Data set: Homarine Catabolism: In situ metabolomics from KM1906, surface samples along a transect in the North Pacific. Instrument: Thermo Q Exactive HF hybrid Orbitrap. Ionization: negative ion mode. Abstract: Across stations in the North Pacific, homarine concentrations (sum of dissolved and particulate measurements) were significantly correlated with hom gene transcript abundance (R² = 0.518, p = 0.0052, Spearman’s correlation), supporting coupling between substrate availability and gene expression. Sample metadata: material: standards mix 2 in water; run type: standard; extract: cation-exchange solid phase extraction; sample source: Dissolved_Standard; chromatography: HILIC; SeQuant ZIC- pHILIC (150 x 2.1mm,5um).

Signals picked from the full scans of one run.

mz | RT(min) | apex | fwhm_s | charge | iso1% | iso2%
71.013 | 8.60 | 8.8e5 | 12 | - | - | -
61.987 | 8.61 | 2.3e6 | 6 | - | - | -
123.901 | 8.61 | 7.4e5 | 39 | - | - | -
76.969 | 8.64 | 1.1e6 | 10 | - | - | -
123.901 | 8.70 | 7.3e5 | 100 | - | - | -
101.060 | 8.70 | 7.3e5 | 52 | - | - | -
116.927 | 8.72 | 1.7e6 | 133 | - | - | -
76.969 | 8.78 | 1.1e6 | 17 | - | - | -
106.040 | 8.82 | 1.3e6 | 6 | - | - | -
106.040 | 8.91 | 2.2e6 | 3 | - | - | -
83.024 | 8.91 | 6.7e5 | 5 | - | - | -
101.060 | 8.91 | 5.9e5 | 14 | 1 | 7 | -
107.035 | 8.91 | 5.7e5 | 5 | - | - | -
109.040 | 8.91 | 4.8e5 | 5 | - | - | -
61.987 | 8.95 | 2.1e6 | 8 | - | - | -
154.017 | 8.98 | 1.4e7 | 21 | - | - | -
375.108 | 9.01 | 7.4e5 | 21 | - | - | -
76.969 | 9.04 | 1.0e6 | 7 | - | - | -
143.107 | 9.08 | 5.4e5 | 83 | - | - | -
61.987 | 9.15 | 2.2e6 | 10 | - | - | -
282.085 | 9.16 | 6.2e6 | 18 | 1 | 12 | 2
187.097 | 9.16 | 7.5e5 | 105 | - | - | -
107.035 | 9.18 | 6.0e5 | 4 | - | - | -
115.075 | 9.23 | 5.8e5 | 33 | - | - | -
455.098 | 9.24 | 3.1e6 | 19 | - | - | -
61.987 | 9.24 | 2.2e6 | 14 | - | - | -
456.101 | 9.29 | 5.9e5 | 19 | - | - | -
227.045 | 9.30 | 1.2e6 | 20 | 2 | 19 | -
784.151 | 9.33 | 2.6e6 | 17 | 1 | 33 | 9
391.572 | 9.33 | 2.0e6 | 18 | 2 | 35 | -
106.040 | 9.33 | 1.5e6 | 8 | - | - | -
216.124 | 9.33 | 5.3e5 | 16 | 1 | 13 | -
219.087 | 9.41 | 1.2e6 | 13 | 1 | 11 | -
76.969 | 9.44 | 1.1e6 | 17 | - | - | -
141.066 | 9.53 | 1.2e7 | 18 | 1 | 7 | -
305.123 | 9.54 | 7.5e5 | 13 | 1 | 15 | -
362.157 | 9.56 | 7.9e5 | 13 | 1 | 18 | -
315.033 | 9.57 | 5.3e5 | 15 | 1 | 15 | -
135.944 | 9.62 | 9.7e5 | 36 | - | - | -
76.969 | 9.63 | 1.2e6 | 16 | - | - | -
107.035 | 9.65 | 4.7e5 | 12 | - | - | -
172.957 | 9.66 | 1.3e6 | 84 | - | - | -
154.947 | 9.66 | 5.2e5 | 24 | - | - | -
115.075 | 9.68 | 5.3e5 | 23 | 1 | 10 | -
565.237 | 9.68 | 4.5e5 | 11 | - | - | -
106.040 | 9.69 | 1.6e6 | 8 | 1 | 6 | -
83.024 | 9.69 | 4.8e5 | 8 | - | - | -
304.104 | 9.71 | 4.8e5 | 19 | - | - | -
262.093 | 9.75 | 1.2e6 | 20 | 1 | 14 | -
548.177 | 9.84 | 1.8e6 | 17 | 1 | 22 | 6
73.028 | 9.84 | 9.4e5 | 15 | - | - | -
240.118 | 9.84 | 4.5e5 | 19 | - | - | -
239.115 | 9.89 | 4.0e6 | 19 | - | - | -
254.096 | 9.89 | 4.5e5 | 20 | 1 | 25 | -
203.056 | 9.90 | 2.9e6 | 16 | - | - | -
85.028 | 9.92 | 1.3e6 | 16 | - | - | -
103.039 | 9.94 | 1.7e7 | 16 | 1 | 4 | 1
117.018 | 9.94 | 4.7e6 | 17 | 1 | 5 | -
253.093 | 9.94 | 4.4e6 | 20 | - | - | -
124.006 | 9.95 | 9.0e6 | 21 | 1 | 2 | 5
73.028 | 9.95 | 9.5e5 | 9 | - | - | -
61.987 | 9.98 | 2.1e6 | 12 | - | - | -
106.040 | 10.00 | 2.0e6 | 4 | - | - | -
76.969 | 10.00 | 1.1e6 | 25 | - | - | -
107.035 | 10.00 | 4.6e5 | 4 | - | - | -
344.040 | 10.01 | 4.7e6 | 17 | - | - | -
101.060 | 10.01 | 6.5e5 | 30 | - | - | -
378.108 | 10.01 | 5.3e5 | 16 | - | - | -
116.927 | 10.03 | 1.3e6 | 5 | - | - | -
189.076 | 10.06 | 8.5e5 | 25 | 1 | 9 | -
345.045 | 10.06 | 4.8e5 | 17 | - | - | -
101.060 | 10.13 | 6.2e5 | 24 | - | - | -
61.987 | 10.16 | 2.1e6 | 5 | - | - | -
83.024 | 10.21 | 5.3e5 | 5 | - | - | -
61.987 | 10.23 | 2.1e6 | 9 | - | - | -
139.960 | 10.23 | 5.6e5 | 12 | - | - | -
218.049 | 10.27 | 7.9e5 | 17 | 1 | 9 | 5
116.927 | 10.29 | 1.6e6 | 29 | - | - | -
174.059 | 10.30 | 7.3e5 | 17 | - | - | -
61.987 | 10.37 | 2.0e6 | 4 | - | - | -
664.119 | 10.43 | 7.0e5 | 15 | 1 | 38 | 7
83.024 | 10.43 | 4.9e5 | 5 | - | - | -
106.040 | 10.45 | 2.2e6 | 5 | 1 | 6 | -
61.987 | 10.45 | 2.1e6 | 4 | - | - | -
107.035 | 10.49 | 5.8e5 | 4 | - | - | -
76.969 | 10.53 | 1.2e6 | 26 | - | - | -
61.987 | 10.56 | 2.4e6 | 7 | - | - | -
101.060 | 10.59 | 6.4e5 | 10 | - | - | -
143.107 | 10.62 | 5.6e5 | 12 | - | - | -
175.061 | 10.67 | 5.3e5 | 162 | - | - | -
187.061 | 10.70 | 2.7e6 | 19 | 1 | 9 | -
165.019 | 10.72 | 5.8e5 | 155 | 1 | 10 | -
154.017 | 10.76 | 1.2e7 | 22 | - | - | -
76.969 | 10.76 | 1.3e6 | 13 | - | - | -
213.074 | 10.76 | 5.1e5 | 6 | - | - | -
195.051 | 10.78 | 1.3e7 | 27 | - | - | -
61.987 | 10.78 | 2.4e6 | 15 | - | - | -
143.107 | 10.78 | 6.0e5 | 17 | - | - | -
106.040 | 10.79 | 1.0e6 | 6 | - | - | -
101.060 | 10.81 | 6.3e5 | 32 | - | - | -
196.054 | 10.82 | 9.1e5 | 26 | - | - | -
337.907 | 10.84 | 4.5e5 | 169 | - | - | -
61.987 | 10.87 | 2.4e6 | 8 | - | - | -
137.940 | 10.92 | 6.1e5 | 5 | - | - | -
76.969 | 10.93 | 1.1e6 | 25 | - | - | -
116.927 | 11.04 | 1.5e6 | 32 | - | - | -
61.987 | 11.07 | 2.4e6 | 31 | - | - | -
157.061 | 11.10 | 5.9e5 | 15 | - | - | -
346.056 | 11.18 | 2.2e6 | 16 | 1 | 13 | -
248.973 | 11.22 | 4.5e6 | 257 | - | - | -
87.044 | 11.28 | 6.5e5 | 30 | - | - | -
146.045 | 11.30 | 1.9e6 | 17 | - | - | -
83.024 | 11.36 | 4.8e5 | 4 | - | - | -
662.103 | 11.38 | 1.5e6 | 17 | 1 | 29 | 8
225.099 | 11.41 | 4.2e6 | 20 | 1 | 10 | -
161.045 | 11.41 | 1.1e6 | 122 | - | - | -
540.054 | 11.41 | 4.9e5 | 16 | - | - | -
116.927 | 11.42 | 1.3e6 | 17 | - | - | -
106.040 | 11.44 | 2.1e6 | 4 | - | - | -
107.035 | 11.44 | 6.8e5 | 4 | - | - | -
109.040 | 11.44 | 4.6e5 | 10 | - | - | -
152.001 | 11.54 | 2.2e6 | 18 | 1 | 4 | 7
88.039 | 11.54 | 9.6e5 | 18 | - | - | -
117.018 | 11.59 | 5.8e5 | 17 | - | - | -
101.023 | 11.61 | 1.6e6 | 37 | - | - | -
138.022 | 11.70 | 3.6e6 | 18 | 1 | 4 | 5
203.056 | 11.70 | 1.0e6 | 15 | 1 | 10 | -
116.927 | 11.77 | 1.5e6 | 24 | - | - | -
61.987 | 11.78 | 2.2e6 | 7 | - | - | -
109.040 | 11.84 | 4.9e5 | 7 | - | - | -
117.018 | 11.91 | 6.3e5 | 15 | - | - | -
76.969 | 11.98 | 1.2e6 | 44 | - | - | -
73.028 | 11.98 | 7.7e5 | 116 | - | - | -
61.987 | 12.00 | 2.1e6 | 15 | - | - | -
116.927 | 12.01 | 1.3e6 | 19 | - | - | -
194.905 | 12.06 | 1.2e6 | 193 | - | - | -
147.029 | 12.08 | 2.3e6 | 46 | - | - | -
87.044 | 12.11 | 6.6e5 | 83 | - | - | -
558.065 | 12.12 | 3.2e6 | 13 | 1 | 19 | -
171.006 | 12.14 | 2.0e6 | 14 | - | - | -
101.023 | 12.14 | 1.5e6 | 12 | - | - | -
61.987 | 12.15 | 2.0e6 | 6 | - | - | -
107.035 | 12.15 | 7.9e5 | 5 | - | - | -
132.056 | 12.15 | 4.8e5 | 9 | - | - | -
106.040 | 12.17 | 1.9e6 | 6 | - | - | -
137.940 | 12.20 | 2.9e6 | 98 | - | - | -
99.008 | 12.20 | 1.3e6 | 6 | - | - | -
61.995 | 12.23 | 8.4e6 | 1314 | - | - | -
76.969 | 12.23 | 1.3e6 | 13 | - | - | -
119.023 | 12.24 | 7.5e5 | 13 | - | - | -
73.028 | 12.27 | 7.2e6 | 16 | 1 | 4 | -
101.060 | 12.27 | 6.3e5 | 101 | - | - | -
139.000 | 12.27 | 4.8e5 | 11 | - | - | -
213.074 | 12.27 | 4.7e5 | 15 | - | - | -
117.018 | 12.29 | 8.3e7 | 15 | 1 | 4 | -
135.944 | 12.29 | 7.0e6 | 104 | - | - | -
99.008 | 12.29 | 1.8e6 | 8 | - | - | -
76.969 | 12.35 | 1.5e6 | 29 | - | - | -
246.968 | 12.37 | 5.2e5 | 12 | - | - | -
338.989 | 12.37 | 4.9e5 | 9 | - | - | -
167.997 | 12.38 | 7.9e6 | 16 | 1 | 3 | -
606.075 | 12.38 | 4.2e6 | 12 | 1 | 20 | 5
168.990 | 12.38 | 1.1e6 | 14 | - | - | -
302.534 | 12.38 | 9.8e5 | 12 | 2 | 19 | -
96.968 | 12.40 | 1.1e6 | 12 | - | - | -
426.023 | 12.40 | 9.5e5 | 14 | 1 | 13 | -
83.024 | 12.40 | 4.6e5 | 4 | - | - | -
78.958 | 12.41 | 6.1e5 | 18 | - | - | -
109.941 | 12.41 | 4.6e5 | 92 | - | - | -
114.935 | 12.43 | 8.3e5 | 77 | - | - | -
511.107 | 12.43 | 4.5e5 | 8 | 1 | 28 | -
133.013 | 12.45 | 5.9e5 | 8 | - | - | -
341.109 | 12.49 | 3.7e6 | 16 | 1 | 17 | 3
116.927 | 12.54 | 9.8e5 | 18 | - | - | -
133.013 | 12.54 | 8.9e5 | 6 | - | - | -
103.003 | 12.57 | 1.2e6 | 31 | - | - | -
61.987 | 12.58 | 2.2e6 | 22 | - | - | -
221.060 | 12.65 | 1.4e6 | 15 | 1 | 10 | 6
116.927 | 12.66 | 1.2e6 | 20 | - | - | -
95.979 | 12.66 | 5.9e5 | 83 | - | - | -
61.987 | 12.69 | 2.0e6 | 4 | - | - | -
101.023 | 12.69 | 1.2e6 | 5 | - | - | -
229.012 | 12.75 | 1.4e6 | 15 | 1 | 7 | -
103.003 | 12.75 | 1.1e6 | 13 | 1 | 5 | -
259.023 | 12.83 | 2.3e6 | 15 | 1 | 8 | -
106.040 | 12.86 | 2.0e6 | 7 | 1 | 6 | -
117.018 | 12.86 | 8.9e5 | 15 | - | - | -
107.035 | 12.86 | 6.9e5 | 4 | - | - | -
109.040 | 12.86 | 6.2e5 | 9 | - | - | -
96.976 | 12.86 | 4.5e5 | 13 | - | - | -
101.060 | 12.89 | 5.9e5 | 7 | - | - | -
305.088 | 12.94 | 3.2e6 | 13 | 1 | 15 | -
101.023 | 12.96 | 1.6e6 | 20 | 1 | 6 | -
133.013 | 12.97 | 2.5e6 | 38 | - | - | -
61.987 | 12.97 | 2.0e6 | 16 | - | - | -
154.947 | 13.03 | 1.3e6 | 47 | - | - | -
80.964 | 13.03 | 6.5e5 | 115 | - | - | -
172.957 | 13.05 | 3.6e6 | 47 | - | - | -
61.987 | 13.05 | 2.2e6 | 12 | - | - | -
116.927 | 13.05 | 1.1e6 | 12 | - | - | -
101.060 | 13.05 | 7.0e5 | 55 | - | - | -
87.044 | 13.05 | 6.6e5 | 37 | - | - | -
214.080 | 13.05 | 5.1e5 | 287 | - | - | -
129.091 | 13.08 | 5.1e5 | 80 | - | - | -
76.969 | 13.10 | 1.5e6 | 11 | - | - | -
232.925 | 13.10 | 6.8e5 | 45 | - | - | -
109.040 | 13.16 | 5.6e5 | 8 | - | - | -
83.024 | 13.16 | 5.2e5 | 7 | - | - | -
200.986 | 13.16 | 4.4e5 | 34 | - | - | -
106.040 | 13.21 | 1.7e6 | 7 | - | - | -
61.987 | 13.22 | 1.8e6 | 17 | - | - | -
107.035 | 13.22 | 5.8e5 | 7 | - | - | -
76.969 | 13.27 | 1.5e6 | 7 | - | - | -
565.048 | 13.28 | 3.5e6 | 13 | 1 | 20 | -
129.091 | 13.30 | 5.6e5 | 18 | - | - | -
282.020 | 13.33 | 5.6e5 | 13 | 2 | 20 | -
186.947 | 13.39 | 3.4e7 | 19 | 1 | 3 | 36
150.970 | 13.40 | 8.4e6 | 19 | 1 | 4 | -
76.969 | 13.40 | 1.5e6 | 12 | - | - | -
190.940 | 13.42 | 5.5e5 | 19 | - | - | -
106.040 | 13.44 | 2.1e6 | 5 | 1 | 5 | -
107.035 | 13.44 | 9.1e5 | 5 | - | - | -
137.940 | 13.44 | 8.9e5 | 13 | - | - | -
109.040 | 13.44 | 7.0e5 | 5 | - | - | -
83.024 | 13.44 | 6.7e5 | 5 | - | - | -
114.925 | 13.44 | 5.1e5 | 18 | - | - | -
145.051 | 13.44 | 4.9e5 | 3 | - | - | -
362.051 | 13.45 | 1.8e6 | 14 | 1 | 12 | -
505.989 | 13.47 | 7.4e5 | 15 | - | - | -
101.023 | 13.50 | 1.3e6 | 11 | - | - | -
76.969 | 13.53 | 1.4e6 | 5 | - | - | -
61.987 | 13.54 | 1.5e6 | 6 | - | - | -
61.987 | 13.64 | 1.4e6 | 5 | - | - | -
76.969 | 13.64 | 1.4e6 | 5 | - | - | -
262.953 | 13.67 | 7.9e5 | 21 | - | - | -
61.987 | 13.68 | 1.3e6 | 6 | - | - | -
114.935 | 13.70 | 6.3e5 | 10 | - | - | -
76.969 | 13.71 | 1.4e6 | 7 | - | - | -
742.069 | 13.73 | 1.6e6 | 14 | 1 | 28 | 8
96.959 | 13.73 | 7.6e5 | 8 | - | - | -
309.507 | 13.74 | 7.2e5 | 13 | - | - | -
95.979 | 13.74 | 6.6e5 | 55 | - | - | -
137.940 | 13.76 | 7.9e5 | 13 | - | - | -
210.972 | 13.78 | 1.2e6 | 21 | - | - | -
101.023 | 13.78 | 1.1e6 | 34 | - | - | -
366.927 | 13.78 | 6.1e5 | 18 | 1 | 22 | 13
287.954 | 13.78 | 5.2e5 | 18 | - | - | -
270.939 | 13.78 | 5.1e5 | 39 | - | - | -
288.950 | 13.79 | 2.2e6 | 19 | - | - | -
200.965 | 13.79 | 7.8e5 | 17 | - | - | -
110.969 | 13.81 | 4.8e5 | 22 | - | - | -
88.987 | 13.85 | 1.9e7 | 34 | - | - | -
184.985 | 13.85 | 8.6e5 | 15 | - | - | -
114.935 | 13.90 | 6.1e5 | 12 | - | - | -
106.040 | 13.93 | 1.4e6 | 20 | 1 | 6 | -
107.035 | 13.93 | 4.8e5 | 8 | - | - | -
109.040 | 13.93 | 4.5e5 | 25 | - | - | -
62.996 | 13.99 | 6.5e6 | 1314 | - | - | -
79.956 | 13.99 | 1.2e6 | 19 | - | - | -
143.107 | 14.01 | 5.8e5 | 273 | - | - | -
118.941 | 14.02 | 8.2e5 | 17 | - | - | -
138.970 | 14.04 | 1.8e7 | 18 | 1 | 2 | 5
129.091 | 14.04 | 6.0e5 | 43 | - | - | -
94.980 | 14.05 | 2.1e7 | 71 | 1 | 1 | -
95.979 | 14.05 | 6.8e5 | 102 | - | - | -
689.089 | 14.12 | 2.0e6 | 15 | 1 | 25 | 8
611.145 | 14.12 | 1.3e6 | 13 | - | - | -
344.040 | 14.12 | 1.0e6 | 14 | 2 | 28 | -
98.955 | 14.15 | 8.7e5 | 13 | - | - | -
118.941 | 14.16 | 8.6e5 | 14 | - | - | -
96.959 | 14.18 | 2.2e7 | 17 | - | - | -
194.927 | 14.18 | 2.7e6 | 10 | - | - | -
216.909 | 14.18 | 7.4e5 | 21 | - | - | -
115.075 | 14.21 | 6.7e5 | 264 | - | - | -
174.937 | 14.21 | 4.8e5 | 10 | - | - | -
252.915 | 14.23 | 7.8e5 | 9 | - | - | -
270.926 | 14.23 | 5.9e5 | 11 | - | - | -
137.940 | 14.30 | 7.6e5 | 31 | - | - | -
101.023 | 14.38 | 9.6e5 | 14 | - | - | -
114.935 | 14.38 | 7.1e5 | 139 | - | - | -
262.953 | 14.40 | 4.5e5 | 25 | - | - | -
61.987 | 14.41 | 1.5e6 | 27 | - | - | -
76.969 | 14.41 | 1.4e6 | 67 | - | - | -
106.040 | 14.44 | 1.5e6 | 8 | - | - | -
107.035 | 14.44 | 4.9e5 | 8 | - | - | -
166.965 | 14.49 | 9.5e6 | 19 | 1 | 4 | 5
61.987 | 14.50 | 1.4e6 | 7 | - | - | -
116.927 | 14.50 | 7.9e5 | 7 | - | - | -
101.060 | 14.50 | 6.8e5 | 43 | - | - | -
115.075 | 14.50 | 6.1e5 | 20 | - | - | -
106.040 | 14.52 | 2.2e6 | 4 | - | - | -
87.044 | 14.52 | 7.3e5 | 69 | - | - | -
107.035 | 14.52 | 7.2e5 | 4 | - | - | -
132.056 | 14.52 | 4.7e5 | 4 | - | - | -
61.987 | 14.64 | 1.4e6 | 5 | - | - | -
61.987 | 14.67 | 1.4e6 | 13 | - | - | -
191.019 | 14.69 | 1.2e7 | 15 | 1 | 7 | 1
111.008 | 14.70 | 1.1e6 | 15 | - | - | -
96.959 | 14.72 | 9.3e5 | 4 | - | - | -
294.994 | 14.72 | 6.2e5 | 15 | - | - | -
107.035 | 14.74 | 4.9e5 | 12 | - | - | -
101.023 | 14.77 | 1.0e6 | 18 | - | - | -
310.855 | 14.86 | 9.3e5 | 35 | - | - | -
101.023 | 14.86 | 8.9e5 | 5 | - | - | -
311.856 | 14.86 | 6.2e5 | 33 | - | - | -
106.040 | 14.87 | 1.6e6 | 5 | - | - | -
61.987 | 14.87 | 1.5e6 | 9 | - | - | -
107.035 | 14.87 | 5.7e5 | 5 | - | - | -
312.856 | 14.91 | 1.2e6 | 31 | - | - | -
306.857 | 14.91 | 8.5e5 | 30 | 1 | 9 | -
236.870 | 14.94 | 5.6e5 | 27 | - | - | -
314.858 | 14.94 | 5.3e5 | 33 | - | - | -
159.893 | 14.94 | 4.6e5 | 26 | - | - | -
76.969 | 14.95 | 1.4e6 | 16 | - | - | -
237.871 | 14.98 | 1.0e6 | 27 | - | - | -
234.872 | 14.98 | 9.4e5 | 28 | - | - | -
101.060 | 14.98 | 7.0e5 | 51 | - | - | -
87.044 | 15.00 | 7.0e5 | 25 | 1 | 7 | -
238.870 | 15.01 | 1.1e6 | 26 | - | - | -
162.893 | 15.01 | 7.1e5 | 27 | - | - | -
390.833 | 15.01 | 5.3e5 | 32 | - | - | -
160.892 | 15.01 | 5.0e5 | 26 | - | - | -
61.987 | 15.03 | 1.5e6 | 9 | - | - | -
309.856 | 15.03 | 9.5e5 | 34 | - | - | -
239.871 | 15.03 | 6.0e5 | 26 | - | - | -
73.028 | 15.04 | 6.8e5 | 146 | - | - | -
308.855 | 15.04 | 6.0e5 | 30 | - | - | -
240.871 | 15.06 | 1.6e6 | 26 | - | - | -
242.873 | 15.06 | 6.1e5 | 27 | - | - | -
96.959 | 15.10 | 7.2e5 | 6 | - | - | -
106.040 | 15.15 | 2.5e6 | 4 | 1 | 5 | -
61.987 | 15.15 | 1.4e6 | 8 | - | - | -
107.035 | 15.15 | 8.5e5 | 4 | - | - | -
109.040 | 15.15 | 8.1e5 | 4 | - | - | -
83.024 | 15.15 | 7.3e5 | 4 | - | - | -
87.044 | 15.15 | 7.2e5 | 24 | - | - | -
132.056 | 15.15 | 4.7e5 | 4 | - | - | -
76.969 | 15.21 | 1.4e6 | 16 | - | - | -
61.987 | 15.27 | 1.4e6 | 6 | - | - | -
61.987 | 15.35 | 1.4e6 | 5 | - | - | -
101.023 | 15.38 | 9.7e5 | 32 | - | - | -
96.959 | 15.41 | 7.6e5 | 14 | - | - | -
109.040 | 15.43 | 5.8e5 | 10 | - | - | -
117.928 | 15.44 | 5.7e5 | 42 | - | - | -
129.091 | 15.46 | 6.0e5 | 147 | - | - | -
272.884 | 15.50 | 1.8e6 | 108 | - | - | -
61.987 | 15.50 | 1.5e6 | 16 | - | - | -
521.984 | 15.50 | 4.5e5 | 18 | 1 | 19 | -
194.905 | 15.52 | 4.9e6 | 111 | - | - | -
101.023 | 15.54 | 9.7e5 | 11 | - | - | -
116.927 | 15.57 | 4.1e6 | 108 | - | - | -
195.905 | 15.63 | 7.8e5 | 99 | - | - | -
117.928 | 15.63 | 4.9e5 | 58 | - | - | -
76.969 | 15.66 | 1.4e6 | 33 | - | - | -
101.023 | 15.66 | 9.0e5 | 13 | - | - | -
96.959 | 15.66 | 7.5e5 | 27 | - | - | -
61.987 | 15.72 | 1.4e6 | 7 | - | - | -
101.060 | 15.74 | 6.6e5 | 18 | - | - | -
61.987 | 15.83 | 1.4e6 | 7 | - | - | -
101.023 | 15.86 | 9.4e5 | 12 | - | - | -
107.035 | 15.89 | 5.6e5 | 8 | - | - | -
96.959 | 15.98 | 6.5e5 | 21 | - | - | -
61.987 | 16.00 | 1.3e6 | 4 | - | - | -
106.040 | 16.15 | 1.7e6 | 7 | - | - | -
83.024 | 16.15 | 5.9e5 | 10 | - | - | -
109.040 | 16.15 | 5.3e5 | 7 | - | - | -
61.987 | 16.16 | 1.4e6 | 9 | - | - | -
87.044 | 16.16 | 8.2e5 | 5 | - | - | -
101.023 | 16.21 | 8.9e5 | 15 | - | - | -
76.969 | 16.23 | 1.4e6 | 16 | - | - | -
61.987 | 16.24 | 1.3e6 | 12 | - | - | -
76.969 | 16.40 | 1.4e6 | 44 | - | - | -
107.035 | 16.43 | 5.1e5 | 7 | - | - | -
96.959 | 16.44 | 6.8e5 | 20 | - | - | -
115.075 | 16.51 | 7.2e5 | 106 | - | - | -
143.107 | 16.58 | 5.9e5 | 7 | - | - | -
61.987 | 16.67 | 1.2e6 | 5 | - | - | -
96.959 | 16.69 | 6.3e5 | 9 | - | - | -
101.060 | 16.72 | 7.5e5 | 53 | - | - | -
143.107 | 16.72 | 6.3e5 | 16 | - | - | -
61.987 | 16.81 | 1.3e6 | 8 | - | - | -
196.976 | 16.88 | 9.0e5 | 14 | - | - | -
87.044 | 16.91 | 8.4e5 | 47 | - | - | -
101.060 | 16.91 | 7.5e5 | 18 | - | - | -
115.075 | 16.91 | 6.8e5 | 55 | 1 | 8 | -
116.927 | 16.94 | 1.5e6 | 23 | - | - | -
61.987 | 16.94 | 1.4e6 | 18 | - | - | -
109.040 | 16.97 | 5.8e5 | 5 | - | - | -
107.036 | 17.00 | 6.4e5 | 8 | - | - | -
83.024 | 17.01 | 8.4e5 | 6 | - | - | -
76.969 | 17.07 | 1.4e6 | 11 | - | - | -
96.959 | 17.09 | 6.5e5 | 33 | - | - | -
106.040 | 17.12 | 4.1e6 | 4 | - | - | -
107.035 | 17.12 | 1.5e6 | 4 | - | - | -
132.056 | 17.12 | 9.1e5 | 5 | - | - | -
91.029 | 17.12 | 6.8e5 | 4 | - | - | -
120.056 | 17.12 | 5.7e5 | 4 | - | - | -
131.035 | 17.12 | 5.3e5 | 4 | - | - | -
130.040 | 17.12 | 5.2e5 | 5 | - | - | -
145.051 | 17.12 | 5.0e5 | 5 | - | - | -
